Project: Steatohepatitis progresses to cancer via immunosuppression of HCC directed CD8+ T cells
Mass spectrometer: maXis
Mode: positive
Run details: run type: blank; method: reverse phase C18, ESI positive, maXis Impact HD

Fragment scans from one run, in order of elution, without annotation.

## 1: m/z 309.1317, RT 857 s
309.1279 (100)
117.8502 (18)
151.0884 (17)
80.9472 (16)
267.0841 (15)
176.0643 (15)
240.9651 (11)
254.0556 (11)
106.9515 (11)
252.8815 (10)
307.1673 (10)
176.0461 (10)
92.9801 (9)
210.0911 (9)
266.9424 (9)
241.0704 (8)

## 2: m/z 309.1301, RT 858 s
309.1309 (100)
226.9483 (19)
90.9797 (18)
240.9657 (16)
175.0304 (16)
216.9029 (14)
240.9046 (9)
307.3037 (8)
242.8443 (7)
252.0752 (7)
140.8995 (7)
184.8895 (7)

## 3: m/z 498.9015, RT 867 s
226.9527 (100)
158.9624 (73)
90.9777 (72)
362.9262 (54)
320.8623 (14)
206.8945 (13)
367.0623 (13)
147.0061 (11)
252.8723 (11)
294.9382 (11)
388.1522 (11)
218.9113 (10)
274.8813 (10)
362.1664 (10)
191.1825 (9)
131.0052 (9)
449.7451 (9)
495.5690 (9)
497.2924 (9)
162.0428 (9)
189.0020 (9)
282.9430 (9)
312.0450 (9)
370.9719 (8)
191.9333 (7)
306.8883 (7)
332.8299 (7)
353.7924 (7)

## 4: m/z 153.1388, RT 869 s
153.1380 (100)
152.1216 (36)
152.0846 (8)
153.1092 (7)

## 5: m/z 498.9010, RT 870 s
226.9515 (100)
362.9225 (48)
158.9649 (34)
90.9770 (28)
362.8782 (14)
430.9088 (13)
162.0500 (10)
184.8855 (10)
218.8675 (8)
320.8692 (8)
160.9702 (7)
172.0360 (7)
156.9842 (6)
168.8874 (6)
253.8747 (6)
227.9537 (5)
302.8283 (5)
322.8856 (5)
388.8736 (5)
230.9873 (5)
316.8254 (5)
402.9181 (4)
433.0055 (4)
161.0043 (4)
190.9140 (4)
216.9241 (4)
330.9436 (4)
347.0240 (4)

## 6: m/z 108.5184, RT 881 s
97.0101 (100)
87.0075 (95)
106.0146 (77)
98.0131 (76)
98.9511 (51)
79.0588 (31)
101.0118 (30)
88.0074 (27)
100.0226 (23)
76.9429 (22)

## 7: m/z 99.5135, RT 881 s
97.0109 (100)
88.0061 (64)
98.0067 (30)
78.9996 (14)
92.9538 (3)
89.0028 (3)
88.0423 (3)
78.0011 (2)

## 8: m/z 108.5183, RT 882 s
98.0147 (100)
96.0104 (50)
97.0117 (45)
107.0136 (35)
87.0058 (31)
79.0006 (30)
99.0146 (12)
98.9582 (11)
96.9977 (11)
78.0005 (10)
100.0150 (10)
105.0174 (8)
106.0106 (6)

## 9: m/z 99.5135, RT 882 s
97.0106 (100)
88.0056 (55)
98.0074 (28)
89.0048 (13)
87.0048 (13)
96.0109 (8)
74.9411 (4)
79.0007 (3)
97.1018 (3)
88.0696 (2)
84.0042 (2)

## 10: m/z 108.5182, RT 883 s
87.0053 (100)
96.0107 (75)
86.0084 (41)
98.0143 (28)
105.0144 (20)
100.0142 (15)
95.0157 (14)
95.9930 (11)
78.0018 (11)
94.0137 (8)
97.0059 (8)
77.0014 (6)
82.9989 (4)
99.9529 (3)
90.9459 (3)

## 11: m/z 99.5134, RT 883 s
87.0061 (100)
97.0101 (93)
96.0115 (71)
88.0059 (61)
79.0008 (16)
89.0037 (10)
90.0583 (7)
78.0004 (7)
91.0107 (5)
78.9694 (5)
79.0366 (5)

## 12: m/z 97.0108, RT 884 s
87.0048 (100)
86.0090 (8)
97.0097 (6)

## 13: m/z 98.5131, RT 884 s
87.0051 (100)
96.0107 (91)
97.0103 (18)
88.0060 (10)
77.9997 (8)
86.0086 (6)
90.9501 (6)
93.1119 (2)
95.0116 (2)
92.9913 (2)
89.0019 (2)

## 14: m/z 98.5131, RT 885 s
87.0056 (100)
96.0106 (92)
95.0125 (9)
97.0103 (9)
86.0080 (8)
78.0020 (7)
90.9513 (3)

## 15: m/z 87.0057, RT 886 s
87.0067 (100)
84.0143 (67)

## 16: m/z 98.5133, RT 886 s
96.0110 (100)
87.0059 (96)
86.0078 (10)
78.0000 (8)
90.9481 (6)
97.0105 (6)
95.0147 (3)

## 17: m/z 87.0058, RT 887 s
87.0060 (100)
75.0099 (79)
84.0152 (45)
77.0057 (28)
82.9830 (26)

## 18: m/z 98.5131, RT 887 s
87.0056 (100)
96.0106 (90)
97.0106 (13)
78.0012 (10)
86.0084 (8)
95.0133 (5)
90.9486 (5)
88.9544 (2)

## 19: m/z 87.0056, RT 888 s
87.0060 (100)
76.0070 (60)
75.0121 (38)
84.0154 (36)
85.0075 (33)

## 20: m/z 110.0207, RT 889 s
87.0058 (100)
96.0105 (62)
99.0145 (36)
78.0010 (13)
98.0148 (12)
86.0083 (7)
95.0129 (5)
105.0152 (5)
110.0202 (4)
99.9495 (4)
97.0087 (3)
88.0059 (2)

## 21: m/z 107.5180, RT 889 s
95.0130 (100)
86.0082 (98)
93.0211 (30)
87.0057 (27)
96.0108 (19)
97.9541 (13)
75.0135 (12)
104.0190 (12)
105.0300 (8)
78.0005 (7)
77.0036 (7)
86.0290 (7)
98.0145 (7)
86.1155 (6)
86.0872 (5)

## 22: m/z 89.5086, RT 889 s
87.0058 (100)
86.0084 (13)
78.0007 (8)

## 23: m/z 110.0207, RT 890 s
87.0058 (100)
96.0105 (60)
99.0141 (32)
98.0151 (10)
86.0080 (10)
78.0008 (6)
105.0148 (5)
95.0132 (4)
97.0109 (3)
88.0062 (3)
99.9490 (3)
110.0219 (3)
108.0198 (2)
106.0158 (2)

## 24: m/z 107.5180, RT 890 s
86.0079 (100)
95.0120 (47)
87.0064 (34)
96.0101 (27)
93.0212 (23)
98.0148 (14)
103.9879 (11)
88.9320 (10)
99.0139 (8)
85.0075 (8)
88.9584 (7)
104.0161 (7)
97.9467 (5)

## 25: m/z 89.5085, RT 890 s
87.0056 (100)
86.0081 (13)
78.0006 (10)

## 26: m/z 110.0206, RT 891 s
87.0057 (100)
96.0106 (64)
99.0142 (36)
78.0006 (11)
98.0153 (10)
86.0077 (9)
95.0127 (7)
105.0146 (6)
99.9489 (6)
110.0190 (3)
97.0116 (3)
107.0197 (2)
90.9486 (2)
108.0188 (2)

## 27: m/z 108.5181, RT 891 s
87.0060 (100)
96.0106 (74)
78.0015 (14)
86.0083 (13)
95.0129 (10)
105.0147 (8)
99.0144 (4)
99.9486 (3)
98.0157 (3)
90.9503 (3)
82.9974 (2)

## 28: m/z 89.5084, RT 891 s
87.0057 (100)
86.0076 (11)
78.0005 (7)

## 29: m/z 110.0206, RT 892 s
87.0058 (100)
96.0105 (71)
99.0143 (38)
86.0081 (9)
78.0007 (9)
98.0146 (9)
105.0164 (8)
95.0136 (5)
90.9490 (4)
99.9484 (4)
108.0200 (4)
97.0103 (3)

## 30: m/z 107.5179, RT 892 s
86.0078 (100)
95.0155 (43)
93.0211 (31)
87.0062 (13)
104.0062 (13)
104.0349 (9)
77.0033 (8)
100.9492 (7)
97.0137 (6)
97.1286 (5)
98.0183 (5)
97.9529 (4)
96.9536 (3)

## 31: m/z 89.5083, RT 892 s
87.0056 (100)
86.0080 (13)
78.0004 (8)

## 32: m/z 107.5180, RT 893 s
86.0069 (100)
95.0131 (65)
93.0225 (45)
84.0163 (35)
93.0077 (24)
104.0216 (20)
77.0046 (15)
97.9529 (15)
77.0197 (14)
82.0036 (14)
93.1237 (14)
98.9827 (8)

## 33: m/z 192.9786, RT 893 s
164.9832 (100)
192.9775 (95)
148.9872 (37)
168.9211 (11)
136.0473 (11)
132.9596 (10)
135.0457 (10)
146.9763 (9)
166.0124 (8)
131.0866 (7)
151.9762 (7)
159.9726 (7)
123.9641 (7)
133.9227 (6)
146.0183 (6)
150.9538 (6)
111.0127 (6)
166.9832 (6)
185.2306 (6)
90.9517 (5)
151.0324 (5)
163.9910 (5)
139.9794 (5)
100.9438 (5)
107.9501 (5)
125.9456 (5)
128.9641 (5)
113.8695 (5)

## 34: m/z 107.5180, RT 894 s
86.0089 (100)
93.0220 (66)
95.0117 (34)
87.0037 (14)
104.0150 (13)
95.0341 (9)
79.0003 (8)
94.0232 (7)
98.0143 (6)
99.0141 (6)
77.0030 (6)
78.9370 (6)
89.9638 (6)
97.0111 (5)
82.9791 (4)
96.0103 (4)
100.9331 (4)

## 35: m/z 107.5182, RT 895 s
86.0084 (100)
95.0138 (96)
93.0229 (73)
77.0010 (45)
87.0056 (30)
102.0261 (26)
84.0169 (26)
99.0159 (19)
86.9768 (17)
97.9571 (17)
85.0077 (13)
79.9215 (13)
105.0325 (10)
89.9501 (6)

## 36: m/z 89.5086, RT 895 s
87.0058 (100)
86.0076 (10)
77.9997 (4)

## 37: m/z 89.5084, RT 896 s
87.0055 (100)
78.0008 (8)
86.0084 (6)
88.0072 (2)

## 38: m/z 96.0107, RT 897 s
87.0061 (100)
96.0104 (54)
86.0093 (20)
90.9501 (15)
78.0005 (9)
88.9514 (5)
77.0046 (4)
93.0198 (3)

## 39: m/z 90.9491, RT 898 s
87.0058 (100)
78.0004 (14)
90.9468 (11)
88.0088 (3)
79.0199 (2)
81.9405 (2)

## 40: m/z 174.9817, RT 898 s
155.9736 (100)
90.9057 (74)
131.0022 (53)
150.9672 (51)
132.0054 (50)
149.0103 (40)
131.9310 (39)
90.9501 (38)
153.9589 (37)
149.9385 (37)
128.9505 (35)
84.9618 (33)
167.9685 (32)
159.9624 (28)
129.9941 (26)
125.9691 (22)
167.0223 (21)
126.9611 (21)
150.0129 (21)
105.9763 (20)
133.9598 (20)
89.9405 (19)
133.9305 (19)
122.0186 (17)
138.9807 (17)
119.0076 (17)
132.9600 (17)
158.9607 (16)

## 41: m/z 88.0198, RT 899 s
86.0066 (100)
81.9397 (61)
77.9977 (54)
74.9437 (38)
79.0179 (33)
82.9825 (33)
76.9338 (32)
86.0965 (28)

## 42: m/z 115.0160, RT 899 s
90.9489 (100)
100.9442 (31)
108.9595 (14)
99.0114 (3)
100.0116 (3)
109.9670 (2)
86.0105 (2)

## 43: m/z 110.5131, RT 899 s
87.0061 (100)
96.0103 (50)
99.9493 (35)
90.9494 (20)
97.0110 (16)
106.0170 (10)
88.0066 (10)
86.0075 (9)
95.0148 (7)
78.0010 (7)
98.0084 (5)
100.9452 (5)
99.0141 (5)
77.0036 (3)
81.9382 (3)
108.9638 (3)
107.0139 (3)
79.0013 (2)
108.0151 (2)

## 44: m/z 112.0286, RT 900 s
87.0061 (100)
96.0109 (49)
97.0107 (16)
90.9487 (12)
99.0141 (11)
99.9492 (10)
78.0003 (9)
88.0053 (7)
100.9441 (5)
106.0156 (5)
98.0077 (3)
112.0287 (2)
89.0030 (2)

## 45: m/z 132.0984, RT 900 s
86.0984 (100)
90.9494 (59)
113.9640 (32)
108.9570 (21)
97.0095 (18)
100.9439 (18)
126.9697 (18)
106.0151 (14)
130.0873 (13)
88.0046 (13)
92.9522 (13)
90.9041 (11)
115.9615 (9)
99.0196 (8)
120.0128 (8)
111.0245 (7)
127.9555 (7)
89.9621 (7)
114.9598 (6)
84.9387 (6)
107.0236 (6)
87.9437 (6)
126.9935 (6)
107.9516 (5)
122.9715 (5)
124.9629 (5)
94.0417 (5)
105.0723 (5)

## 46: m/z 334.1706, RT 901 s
308.9076 (100)
261.9174 (63)
309.9136 (59)
302.8730 (56)
299.8846 (53)
325.2024 (53)
290.0412 (50)
218.0499 (47)
269.0826 (47)
271.1147 (46)
293.2283 (46)
220.0582 (44)
90.9799 (43)
170.9764 (43)
264.9784 (43)
174.8880 (41)
276.8496 (41)
291.1096 (40)
216.0260 (37)
295.8718 (37)
328.9908 (37)
204.9421 (36)
271.0226 (36)
314.8890 (36)
84.9603 (34)
191.9876 (34)
198.8287 (34)
215.8785 (34)

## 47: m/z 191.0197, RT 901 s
164.9847 (100)
148.9894 (81)
148.9586 (70)
120.9633 (67)
172.9784 (59)
121.9753 (54)
116.9655 (49)
123.9707 (44)
167.9545 (43)
131.9684 (40)
159.9879 (39)
97.9918 (36)
140.9829 (36)
113.9687 (35)
145.9783 (35)
149.9858 (35)
107.9513 (34)
151.9509 (34)
125.9673 (32)
144.9780 (32)
163.9048 (32)
168.9778 (32)
183.9488 (31)
118.9423 (30)
128.9881 (30)
138.9679 (29)
163.9805 (29)
178.1130 (29)
